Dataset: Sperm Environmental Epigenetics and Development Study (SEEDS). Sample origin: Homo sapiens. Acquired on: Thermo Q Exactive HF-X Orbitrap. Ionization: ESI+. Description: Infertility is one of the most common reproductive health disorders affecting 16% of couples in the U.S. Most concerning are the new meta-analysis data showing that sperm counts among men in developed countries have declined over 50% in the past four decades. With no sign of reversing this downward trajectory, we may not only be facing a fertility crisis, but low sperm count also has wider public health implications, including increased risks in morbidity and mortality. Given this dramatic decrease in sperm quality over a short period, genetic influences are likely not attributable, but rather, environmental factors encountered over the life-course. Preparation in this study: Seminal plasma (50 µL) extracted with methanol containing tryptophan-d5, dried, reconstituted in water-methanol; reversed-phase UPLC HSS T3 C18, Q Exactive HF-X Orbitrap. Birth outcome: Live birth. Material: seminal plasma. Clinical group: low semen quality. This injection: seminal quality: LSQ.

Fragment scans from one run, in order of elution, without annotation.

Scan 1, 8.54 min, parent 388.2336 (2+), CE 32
72.081 : 100 / 365.233 : 45 / 110.072 : 43 / 86.096 : 36 / 237.136 : 22 / 315.199 : 22 / 442.270 : 21 / 211.137 : 20 / 333.208 : 16 / 365.737 : 16 / 326.190 : 14 / 658.393 : 13 / 297.188 : 13 / 429.783 : 12

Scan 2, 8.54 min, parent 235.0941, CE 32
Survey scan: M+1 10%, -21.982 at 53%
235.092 : 100 / 165.127 : 8 / 81.069 : 7 / 95.049 : 6 / 84.959 : 6 / 189.042 : 6 / 220.986 : 5 / 97.064 : 5 / 123.117 : 5 / 133.100 : 4 / 179.107 : 4 / 207.053 : 4 / 109.065 : 4 / 67.054 : 4

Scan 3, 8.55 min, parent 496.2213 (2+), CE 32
187.108 : 100 / 777.343 : 44 / 120.081 : 35 / 166.086 : 33 / 72.081 : 19 / 215.104 : 18 / 253.118 : 17 / 86.097 : 16 / 416.105 : 13 / 481.889 : 12 / 711.322 : 12 / 142.086 : 11 / 201.123 : 11 / 419.851 : 11

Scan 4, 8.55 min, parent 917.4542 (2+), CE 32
917.448 : 100 / 233.165 : 8 / 911.113 : 7 / 129.103 : 7 / 787.364 : 7 / 909.424 : 6 / 908.486 : 4 / 136.075 : 4 / 215.138 : 4 / 460.275 : 4 / 688.307 : 4 / 642.325 : 4 / 908.938 : 4 / 261.163 : 4

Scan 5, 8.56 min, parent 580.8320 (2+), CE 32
580.832 : 100 / 201.123 : 57 / 86.096 : 30 / 460.281 : 28 / 110.071 : 17 / 932.548 : 10 / 229.118 : 7 / 634.379 : 7 / 466.779 : 5 / 461.283 : 5 / 183.113 : 5 / 523.318 : 5 / 818.509 : 5 / 88.039 : 5

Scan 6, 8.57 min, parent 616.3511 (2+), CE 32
616.352 : 100 / 86.097 : 95 / 120.081 : 54 / 201.124 : 51 / 794.388 : 51 / 233.165 : 38 / 460.283 : 29 / 794.888 : 28 / 136.076 : 15 / 129.103 : 15 / 867.920 : 14 / 261.165 : 13 / 110.072 : 12 / 868.418 : 9

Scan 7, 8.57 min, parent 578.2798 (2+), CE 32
86.097 : 100 / 110.072 : 59 / 381.171 : 58 / 487.248 : 42 / 437.712 : 41 / 84.044 : 21 / 423.712 : 14 / 761.334 : 12 / 267.115 : 12 / 846.883 : 12 / 269.161 : 11 / 543.786 : 11 / 102.055 : 10 / 101.071 : 9

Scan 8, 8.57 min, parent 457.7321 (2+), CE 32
72.081 : 100 / 631.339 : 77 / 532.275 : 56 / 256.127 : 40 / 403.235 : 34 / 88.039 : 21 / 201.123 : 20 / 284.125 : 16 / 212.139 : 16 / 239.102 : 15 / 632.328 : 14 / 405.708 : 13 / 287.135 : 13 / 251.139 : 12

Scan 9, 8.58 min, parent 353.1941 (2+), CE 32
320.906 : 100 / 225.096 : 95 / 498.517 : 80 / 100.948 : 78

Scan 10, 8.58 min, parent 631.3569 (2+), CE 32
201.124 : 100 / 460.281 : 55 / 110.071 : 43 / 129.102 : 35 / 136.076 : 32 / 120.081 : 31 / 622.837 : 22 / 229.118 : 17 / 129.066 : 14 / 622.337 : 14 / 461.286 : 14 / 141.101 : 14 / 101.070 : 11 / 302.793 : 11

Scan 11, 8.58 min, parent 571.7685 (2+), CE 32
110.072 : 100 / 86.096 : 66 / 571.774 : 65 / 201.123 : 39 / 84.045 : 29 / 129.104 : 28 / 84.081 : 15 / 101.071 : 11 / 229.116 : 10 / 553.270 : 10 / 136.077 : 9 / 539.246 : 9 / 102.055 : 8 / 129.066 : 7

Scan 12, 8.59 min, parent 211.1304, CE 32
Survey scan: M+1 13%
211.131 : 100 / 70.065 : 1 / 183.148 : 1 / 132.979 : 1 / 196.921 : 1 / 178.985 : 1

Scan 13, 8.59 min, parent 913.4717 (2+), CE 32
666.319 : 100 / 129.103 : 70 / 233.165 : 61 / 765.389 : 48 / 503.253 : 44 / 136.076 : 36 / 261.172 : 32 / 389.212 : 31 / 245.078 : 27 / 243.143 : 26 / 147.076 : 25 / 226.123 : 25 / 244.090 : 24 / 878.457 : 23

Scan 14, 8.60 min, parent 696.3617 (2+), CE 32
147.076 : 100 / 861.449 : 88 / 130.050 : 65 / 110.071 : 44 / 531.277 : 40 / 762.374 : 30 / 862.462 : 25 / 250.121 : 24 / 246.146 : 24 / 268.128 : 24 / 1128.584 : 19 / 1245.661 : 17 / 195.088 : 16 / 167.083 : 16

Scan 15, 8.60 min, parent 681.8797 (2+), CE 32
681.881 : 100 / 201.123 : 41 / 460.282 : 30 / 110.072 : 15 / 129.102 : 7 / 120.081 : 6 / 672.865 : 6 / 673.349 : 6 / 567.832 : 5 / 461.283 : 5 / 229.119 : 5 / 136.075 : 5 / 442.265 : 5 / 141.103 : 5

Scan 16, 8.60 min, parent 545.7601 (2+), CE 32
110.072 : 100 / 129.103 : 90 / 86.096 : 89 / 136.076 : 78 / 84.045 : 71 / 84.081 : 63 / 120.082 : 62 / 130.051 : 49 / 442.273 : 31 / 757.841 : 28 / 692.372 : 27 / 201.124 : 27 / 612.682 : 27 / 708.320 : 26

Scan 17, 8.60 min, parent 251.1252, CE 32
251.127 : 100 / 206.980 : 77 / 236.992 : 50 / 188.970 : 47 / 218.979 : 36 / 98.985 : 11 / 220.997 : 9 / 216.019 : 7 / 204.966 : 7 / 222.975 : 7 / 233.119 : 6 / 73.072 : 5

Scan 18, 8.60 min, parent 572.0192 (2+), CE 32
110.072 : 100 / 86.097 : 93 / 129.103 : 56 / 201.125 : 50 / 84.081 : 44 / 136.077 : 40 / 84.045 : 36 / 302.779 : 24 / 120.081 : 23 / 373.200 : 21 / 147.077 : 20 / 391.296 : 20 / 520.396 : 20 / 526.929 : 19

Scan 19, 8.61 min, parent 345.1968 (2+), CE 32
296.955 : 100 / 591.511 : 63 / 110.072 : 50 / 521.586 : 48 / 83.514 : 47 / 74.424 : 45

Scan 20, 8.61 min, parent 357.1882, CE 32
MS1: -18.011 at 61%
357.193 : 100 / 295.219 : 7 / 199.549 : 7 / 220.667 : 6

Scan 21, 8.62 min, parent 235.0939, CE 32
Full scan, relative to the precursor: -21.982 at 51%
207.056 : 100 / 84.960 : 89 / 202.984 : 70 / 193.003 : 68 / 189.046 : 64 / 174.992 : 63 / 220.991 : 61 / 206.978 : 49 / 188.968 : 47 / 57.070 : 45 / 132.065 : 44 / 60.997 : 43

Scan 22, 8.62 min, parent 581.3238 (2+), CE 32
201.123 : 100 / 581.326 : 96 / 86.096 : 43 / 460.282 : 27 / 110.071 : 25 / 462.293 : 23 / 229.119 : 15 / 933.538 : 15 / 934.551 : 13 / 84.081 : 9 / 156.103 : 9 / 183.113 : 9 / 129.103 : 8 / 141.102 : 8

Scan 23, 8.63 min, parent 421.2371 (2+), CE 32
148.060 : 100 / 129.103 : 78 / 72.080 : 52 / 84.045 : 45 / 86.096 : 42 / 102.054 : 41 / 130.049 : 39 / 201.123 : 38 / 197.128 : 36 / 84.081 : 32 / 518.303 : 30 / 129.065 : 19 / 240.136 : 18 / 95.017 : 16

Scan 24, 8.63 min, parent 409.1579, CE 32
181.058 : 100 / 391.211 : 60 / 251.090 : 40 / 249.097 : 20 / 371.149 : 20 / 302.814 : 15 / 110.070 : 14 / 305.693 : 13 / 153.819 : 12 / 221.103 : 12 / 199.067 : 12

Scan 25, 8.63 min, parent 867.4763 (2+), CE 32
129.102 : 100 / 207.114 : 71 / 245.076 : 66 / 120.081 : 64 / 136.076 : 58 / 147.077 : 39 / 363.169 : 35 / 358.160 : 34 / 472.243 : 29 / 359.165 : 28 / 130.051 : 28 / 571.312 : 27 / 138.055 : 25 / 217.084 : 21

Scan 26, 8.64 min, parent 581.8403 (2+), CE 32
581.840 : 100 / 201.123 : 58 / 462.296 : 29 / 86.096 : 21 / 110.071 : 10 / 934.561 : 9 / 229.118 : 7 / 463.300 : 7 / 636.397 : 7 / 202.127 : 6 / 183.113 : 6 / 467.785 : 5 / 820.523 : 5 / 88.039 : 5

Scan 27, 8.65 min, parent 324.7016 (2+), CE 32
72.081 : 100 / 301.699 : 41 / 110.071 : 39 / 531.319 : 30 / 428.292 : 29 / 213.099 : 17 / 532.318 : 12 / 312.167 : 12 / 302.200 : 12 / 148.076 : 11 / 55.055 : 8 / 456.292 : 8 / 410.283 : 7 / 411.267 : 7

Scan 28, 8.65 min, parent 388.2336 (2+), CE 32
72.081 : 100 / 86.096 : 48 / 365.230 : 42 / 201.126 : 41 / 110.072 : 35 / 442.267 : 24 / 237.137 : 22 / 315.195 : 20 / 424.259 : 17 / 379.226 : 12 / 658.385 : 11 / 326.190 : 11 / 143.120 : 10 / 216.086 : 10

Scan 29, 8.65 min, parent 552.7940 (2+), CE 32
381.170 : 100 / 86.096 : 59 / 437.712 : 58 / 110.071 : 57 / 487.247 : 29 / 381.671 : 28 / 761.338 : 27 / 438.214 : 23 / 173.128 : 22 / 423.711 : 22 / 874.397 : 21 / 231.172 : 19 / 315.198 : 14 / 201.125 : 14

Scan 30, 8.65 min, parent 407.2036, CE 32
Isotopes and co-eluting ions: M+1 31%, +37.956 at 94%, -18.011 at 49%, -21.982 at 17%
407.204 : 100 / 389.183 : 5 / 62.400 : 2 / 89.764 : 2 / 162.209 : 2
